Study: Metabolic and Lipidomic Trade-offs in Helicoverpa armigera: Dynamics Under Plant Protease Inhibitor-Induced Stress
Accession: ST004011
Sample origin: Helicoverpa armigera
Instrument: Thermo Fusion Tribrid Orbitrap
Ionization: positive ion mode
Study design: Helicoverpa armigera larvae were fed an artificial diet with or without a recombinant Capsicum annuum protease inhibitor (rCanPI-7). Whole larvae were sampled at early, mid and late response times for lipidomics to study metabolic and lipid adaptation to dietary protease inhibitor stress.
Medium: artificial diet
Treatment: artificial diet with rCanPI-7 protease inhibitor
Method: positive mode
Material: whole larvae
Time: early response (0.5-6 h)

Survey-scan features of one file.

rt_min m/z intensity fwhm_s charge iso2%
12.82 789.552 1.1e5 9 - -
12.82 809.617 1.0e5 26 - -
12.82 893.764 9.4e4 28 - -
12.82 690.603 9.2e4 20 - -
12.85 668.656 9.8e5 13 1 13
12.85 849.608 4.3e5 11 1 -
12.85 610.614 3.7e5 28 1 -
12.85 701.548 3.1e5 9 1 -
12.85 862.630 2.9e5 17 1 -
12.85 659.524 2.6e5 11 1 -
12.85 657.544 2.2e5 13 1 -
12.85 907.701 1.9e5 31 1 -
12.85 897.716 1.9e5 35 1 -
12.85 824.107 1.7e5 19 - -
12.85 710.629 1.6e5 29 - -
12.85 793.620 1.4e5 9 - -
12.85 917.597 1.3e5 9 - -
12.85 1014.562 1.1e5 19 - -
12.85 445.288 1.0e5 61 - -
12.88 768.630 3.0e5 13 1 -
12.88 660.591 2.6e5 13 - -
12.88 704.617 1.7e5 13 - -
12.88 568.530 1.4e5 24 - -
12.88 896.711 1.2e5 13 - -
12.88 952.710 8.7e4 43 - -
12.88 858.670 8.4e4 22 - -
12.91 653.592 4.7e5 15 - -
12.91 626.609 3.5e5 13 1 -
12.91 1188.035 2.5e5 9 1 -
12.91 354.409 2.4e5 44 - -
12.91 295.263 1.2e5 18 - -
12.94 593.598 1.1e6 13 1 9
12.94 602.588 7.5e5 11 1 -
12.94 716.641 7.1e5 15 1 15
12.94 682.635 6.4e5 17 1 -
12.94 608.598 6.1e5 11 1 -
12.94 620.598 4.9e5 11 1 -
12.94 902.746 4.8e5 20 1 -
12.94 908.735 4.4e5 13 1 -
12.94 721.596 3.8e5 17 1 -
